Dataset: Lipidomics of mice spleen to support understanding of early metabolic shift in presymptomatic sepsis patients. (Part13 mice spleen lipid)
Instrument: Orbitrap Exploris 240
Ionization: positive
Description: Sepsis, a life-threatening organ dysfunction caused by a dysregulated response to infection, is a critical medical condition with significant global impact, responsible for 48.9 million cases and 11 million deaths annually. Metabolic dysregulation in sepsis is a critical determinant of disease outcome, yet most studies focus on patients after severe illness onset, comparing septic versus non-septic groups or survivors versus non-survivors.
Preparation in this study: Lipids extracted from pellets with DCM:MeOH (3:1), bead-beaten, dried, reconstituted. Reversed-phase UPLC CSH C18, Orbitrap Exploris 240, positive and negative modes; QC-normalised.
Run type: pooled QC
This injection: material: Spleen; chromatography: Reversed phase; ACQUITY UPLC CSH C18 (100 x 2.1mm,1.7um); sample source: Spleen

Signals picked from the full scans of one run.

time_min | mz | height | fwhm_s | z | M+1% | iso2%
14.63 | 1262.368 | 7.6e6 | 5 | 1 | 121 | 100
14.68 | 1470.430 | 7.4e6 | 5 | 1 | 143 | -
14.69 | 1442.403 | 5.1e8 | 4 | 1 | 136 | -
14.70 | 1498.465 | 1.0e7 | 5 | 1 | 112 | -
14.74 | 1144.347 | 3.1e7 | 3 | 1 | 111 | -
14.76 | 1008.364 | 3.8e7 | 4 | 1 | 94 | 82
14.78 | 647.559 | 1.0e7 | 4 | 1 | 44 | 10
14.78 | 642.603 | 8.0e6 | 4 | 1 | 44 | 10
14.81 | 1461.231 | 1.1e7 | 12 | - | - | -
14.81 | 1458.232 | 8.3e6 | 12 | 1 | 139 | -
14.83 | 1206.292 | 1.1e7 | 5 | 1 | 118 | -
14.85 | 1262.393 | 3.1e8 | 4 | 1 | 119 | -
14.85 | 1318.455 | 2.7e7 | 3 | 1 | 123 | -
14.85 | 202.078 | 7.8e6 | 4 | 1 | 12 | -
14.86 | 1460.232 | 1.5e7 | 12 | - | - | -
14.86 | 1462.231 | 9.2e6 | 12 | - | - | -
14.89 | 980.278 | 1.4e7 | 4 | 1 | 91 | 86
14.93 | 964.338 | 7.5e6 | 3 | 1 | 93 | 78
14.95 | 699.596 | 1.8e7 | 6 | 1 | 44 | 13
14.95 | 772.685 | 1.8e7 | 12 | 1 | 51 | 17
14.95 | 1308.216 | 1.7e7 | 5 | 1 | 124 | -
14.95 | 721.578 | 8.7e6 | 9 | 1 | 47 | 14
14.99 | 1218.366 | 1.7e7 | 3 | 1 | 118 | -
15.05 | 1082.383 | 2.7e7 | 3 | 1 | 98 | 92
15.08 | 1336.412 | 1.7e8 | 4 | 1 | 128 | -
15.08 | 1393.475 | 2.5e7 | 4 | 1 | 110 | 79
15.08 | 1392.474 | 1.8e7 | 4 | - | - | -
15.09 | 812.655 | 1.1e7 | 4 | 1 | 71 | 20
15.18 | 1054.297 | 1.1e7 | 4 | 1 | 101 | 97
15.22 | 1293.386 | 1.1e7 | 3 | 1 | 108 | 84
15.22 | 1292.385 | 8.3e6 | 4 | - | - | -
15.29 | 1410.431 | 1.2e8 | 4 | 1 | 132 | -
15.29 | 1466.493 | 1.6e7 | 4 | 1 | 135 | -
15.31 | 1156.401 | 1.9e7 | 3 | 1 | 109 | 107
15.43 | 878.256 | 7.6e6 | 3 | 2 | 164 | -
15.48 | 1484.449 | 5.6e7 | 3 | 1 | 137 | -
15.53 | 1230.421 | 1.1e7 | 4 | 1 | 117 | -
15.58 | 915.266 | 1.4e7 | 3 | 2 | 179 | -
15.74 | 952.275 | 1.6e7 | 3 | 2 | 180 | -
15.74 | 1304.439 | 8.0e6 | 4 | 1 | 122 | -
15.87 | 989.285 | 1.5e7 | 3 | 2 | 192 | -
16.01 | 1026.294 | 1.0e7 | 4 | 2 | 201 | -
16.13 | 1063.803 | 1.6e7 | 3 | 2 | 145 | -
16.13 | 1063.303 | 7.5e6 | 3 | - | - | -
